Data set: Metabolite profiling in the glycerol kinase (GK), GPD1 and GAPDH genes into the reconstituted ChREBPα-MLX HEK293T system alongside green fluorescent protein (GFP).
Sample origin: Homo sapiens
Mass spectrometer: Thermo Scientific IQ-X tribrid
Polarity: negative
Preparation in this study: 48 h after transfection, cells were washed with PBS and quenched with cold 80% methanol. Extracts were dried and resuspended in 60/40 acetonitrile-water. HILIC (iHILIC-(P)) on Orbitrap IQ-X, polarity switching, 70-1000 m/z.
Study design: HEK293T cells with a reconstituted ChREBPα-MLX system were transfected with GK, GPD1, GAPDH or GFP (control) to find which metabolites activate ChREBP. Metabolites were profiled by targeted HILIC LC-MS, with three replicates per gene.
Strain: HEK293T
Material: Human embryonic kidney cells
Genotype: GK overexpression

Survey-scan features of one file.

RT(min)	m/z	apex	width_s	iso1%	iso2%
8.40	654.081	1.4e4	6	-	-
8.43	210.008	8.9e4	8	-	-
8.43	484.073	4.9e4	6	-	-
8.43	260.089	3.9e4	13	10	-
8.43	189.040	2.8e4	8	-	-
8.45	246.062	1.0e5	8	11	-
8.45	191.020	5.3e4	13	-	-
8.45	158.082	4.1e4	9	-	-
8.45	440.047	1.5e4	6	-	-
8.48	164.986	1.3e5	6	-	-
8.48	308.005	9.2e4	8	-	-
8.48	399.010	5.4e4	5	-	-
8.48	519.041	3.7e4	5	-	-
8.48	163.025	3.2e4	8	-	-
8.48	322.045	2.8e4	11	-	-
8.48	280.104	2.8e4	6	-	-
8.48	298.070	2.4e4	6	-	-
8.48	148.991	2.1e4	6	-	-
8.48	138.980	1.6e4	8	-	-
8.48	170.997	1.5e4	12	-	-
8.50	326.989	1.5e5	6	-	-
8.50	196.895	7.5e4	6	-	-
8.50	405.982	6.9e4	8	-	-
8.50	266.968	6.5e4	8	-	-
8.50	275.125	4.9e4	8	14	-
8.50	371.015	3.4e4	6	-	-
8.50	219.062	3.0e4	8	-	-
8.50	216.981	1.8e4	6	-	-
8.53	280.035	4.3e4	12	-	-
8.53	268.983	3.7e4	20	-	-
8.53	497.101	2.5e4	8	-	-
8.53	399.046	2.3e4	8	-	-
8.53	404.053	1.4e4	9	-	-
8.55	512.822	1.6e5	11	-	-
8.55	414.846	1.4e5	8	5	-
8.55	174.947	9.0e4	17	-	-
8.55	254.913	8.1e4	9	-	-
8.55	398.886	8.0e4	9	-	-
8.55	334.879	5.9e4	9	-	-
8.55	194.954	4.9e4	11	-	-
8.55	96.965	3.7e4	12	-	-
8.55	475.989	3.3e4	9	-	-
8.55	496.863	3.3e4	9	-	-
8.55	467.091	3.3e4	8	-	-
8.55	236.903	3.2e4	9	-	-
8.55	220.884	2.8e4	8	-	-
8.55	610.799	2.8e4	8	-	-
8.55	140.917	2.6e4	9	-	-
8.58	330.879	1.0e5	11	-	-
8.58	314.905	9.1e4	11	-	-
8.58	428.856	8.3e4	9	-	-
8.58	390.900	7.1e4	9	-	-
8.58	412.882	5.3e4	9	-	-
8.58	285.019	5.2e4	9	-	-
8.58	232.902	4.1e4	17	-	-
8.58	216.928	4.1e4	12	-	-
8.58	347.040	3.2e4	8	-	-
8.58	526.832	2.3e4	9	-	-
8.58	488.877	2.2e4	9	-	-
8.58	397.890	2.1e4	11	-	-
8.58	611.144	1.7e4	9	30	-
8.58	586.854	1.5e4	8	-	-
8.58	398.955	1.4e4	8	-	-
8.58	573.966	1.4e4	8	-	-
8.60	222.062	1.7e5	11	7	-
8.60	158.925	9.5e4	11	-	-
8.60	215.033	8.0e4	9	-	-
8.60	239.077	7.9e4	11	13	-
8.60	321.063	4.8e4	11	10	-
8.60	140.976	3.5e4	12	-	-
8.60	134.943	3.4e4	11	-	-
8.60	80.963	3.1e4	12	-	-
8.60	97.974	2.9e4	9	-	-
8.60	99.009	2.1e4	12	-	-
8.60	187.001	1.9e4	12	-	-
8.60	412.869	1.9e4	9	-	-
8.60	217.030	1.8e4	11	-	-
8.60	445.016	1.6e4	8	-	-
8.60	359.119	1.6e4	6	-	-
8.60	205.052	1.6e4	14	-	-
8.60	225.062	1.4e4	12	-	-
8.60	320.067	1.3e4	9	-	-
8.63	71.014	1.6e5	7	-	-
8.63	117.019	6.7e4	11	-	-
8.63	621.975	5.5e4	6	-	-
8.63	246.073	4.0e4	11	-	-
8.63	72.993	3.9e4	7	-	-
8.63	141.019	3.1e4	11	-	-
8.63	643.948	2.6e4	7	-	-
8.63	159.030	2.2e4	9	-	-
8.63	106.505	1.9e4	7	-	-
8.63	230.991	1.8e4	9	-	-
8.63	106.507	1.6e4	7	-	-
8.63	283.511	1.5e4	7	-	-
8.63	719.952	1.5e4	6	-	-
8.63	760.086	1.4e4	6	-	-
8.65	346.056	9.6e4	7	16	-
8.65	231.027	6.8e4	7	-	-
8.65	207.044	5.8e4	8	-	-
8.65	853.050	4.4e4	7	27	-
8.65	140.012	2.6e4	8	-	-
8.65	329.004	2.6e4	7	-	-
8.65	198.918	2.5e4	15	-	-
8.65	561.954	2.2e4	9	-	-
8.65	290.967	2.1e4	7	-	-
8.65	659.931	1.7e4	9	-	-
8.65	159.011	1.6e4	7	-	-
8.68	326.989	7.2e4	8	-	-
8.68	238.977	3.9e4	14	-	-
8.68	134.925	3.6e4	26	-	-
8.68	128.037	2.4e4	11	-	-
8.68	463.978	1.4e4	9	-	-
8.70	229.012	1.8e5	8	7	-
8.70	371.019	2.1e4	6	-	-
8.73	152.986	1.8e5	8	-	-
8.73	261.109	5.2e4	8	11	-
8.73	198.992	1.8e4	8	-	-
8.73	243.098	1.4e4	6	-	-
8.76	203.067	1.4e5	8	8	-
8.76	196.895	1.4e5	9	-	-
8.76	216.981	1.0e5	8	6	-
8.76	266.968	8.6e4	9	-	-
8.76	322.044	6.3e4	8	-	-
8.76	149.009	6.3e4	8	-	-
8.76	265.148	6.2e4	12	17	4
8.76	268.997	4.4e4	8	-	-
8.76	118.952	3.1e4	21	-	-
8.76	200.986	2.6e4	11	-	-
8.76	303.048	2.4e4	8	-	-
8.76	96.960	2.4e4	14	-	-
8.76	302.979	1.6e4	12	-	-
8.76	154.975	1.4e4	11	-	-
8.76	197.895	1.4e4	9	-	-
8.76	185.057	1.4e4	18	-	-
8.78	80.965	4.7e4	20	-	-
8.78	338.989	4.0e4	8	-	-
8.78	268.916	2.3e4	8	-	-
8.78	122.976	1.4e4	9	-	-
8.81	356.999	1.6e5	8	6	-
8.81	202.072	1.3e5	12	9	-
8.81	158.082	1.2e5	11	7	-
8.81	228.051	9.6e4	11	10	-
8.81	519.051	8.1e4	6	-	-
8.81	429.020	6.9e4	6	-	-
8.81	485.101	5.2e4	9	14	-
8.81	358.948	2.4e4	6	-	-
8.81	643.142	1.7e4	6	-	-
8.81	416.060	1.3e4	6	-	-
8.83	148.044	2.6e4	12	-	-
8.83	339.123	2.5e4	8	-	-
8.83	266.088	2.4e4	9	-	-
8.83	89.021	1.7e4	6	-	-
8.86	174.041	1.7e5	33	5	-
8.86	191.020	1.5e5	41	-	-
8.86	76.970	6.2e4	18	-	-
8.86	124.007	6.0e4	12	-	-
8.86	225.985	3.1e4	8	-	-
8.86	261.038	2.7e4	9	-	-
8.86	275.088	2.2e4	8	-	-
8.86	112.054	1.7e4	20	-	-
8.86	114.058	1.3e4	19	-	-
8.88	112.040	9.5e4	54	6	-
8.88	454.571	5.5e4	8	31	-
8.88	241.012	4.7e4	8	-	-
8.91	120.012	2.0e5	8	-	-
8.91	243.042	7.8e4	9	9	-
8.91	221.047	6.2e4	9	-	-
8.91	147.030	4.7e4	36	-	-
8.91	221.050	4.0e4	9	-	-
8.91	356.993	3.1e4	6	-	-
8.91	341.019	2.9e4	11	-	-
8.91	86.025	2.8e4	14	-	-
8.91	365.120	2.8e4	9	-	-
8.91	286.015	1.5e4	11	-	-
8.91	221.080	1.4e4	9	-	-
8.91	910.149	1.3e4	8	-	-
8.94	179.020	8.3e4	8	-	-
8.94	259.016	8.3e4	11	7	11
8.94	449.152	4.7e4	8	18	-
8.94	481.087	4.4e4	14	17	13
8.94	465.109	2.5e4	8	20	-
8.94	128.040	1.4e4	33	-	-
8.94	443.127	1.3e4	6	-	-
8.96	308.099	1.4e5	6	13	-
8.96	188.056	4.4e4	8	-	-
8.96	535.037	3.2e4	8	-	-
8.96	445.053	1.9e4	8	-	-
8.96	161.009	1.4e4	11	-	-
8.96	358.125	1.3e4	9	-	-
8.99	478.096	6.4e4	6	-	-
8.99	270.038	6.3e4	8	-	-
8.99	391.058	2.7e4	8	-	-
8.99	476.074	2.3e4	6	-	-
8.99	274.141	1.4e4	14	-	-
9.01	241.059	1.4e5	9	6	-
9.01	246.968	8.6e4	9	-	-
9.01	489.993	8.2e4	8	12	-
9.01	150.980	5.4e4	9	-	-
9.01	228.957	2.5e4	9	-	-
9.01	511.962	2.3e4	8	-	-
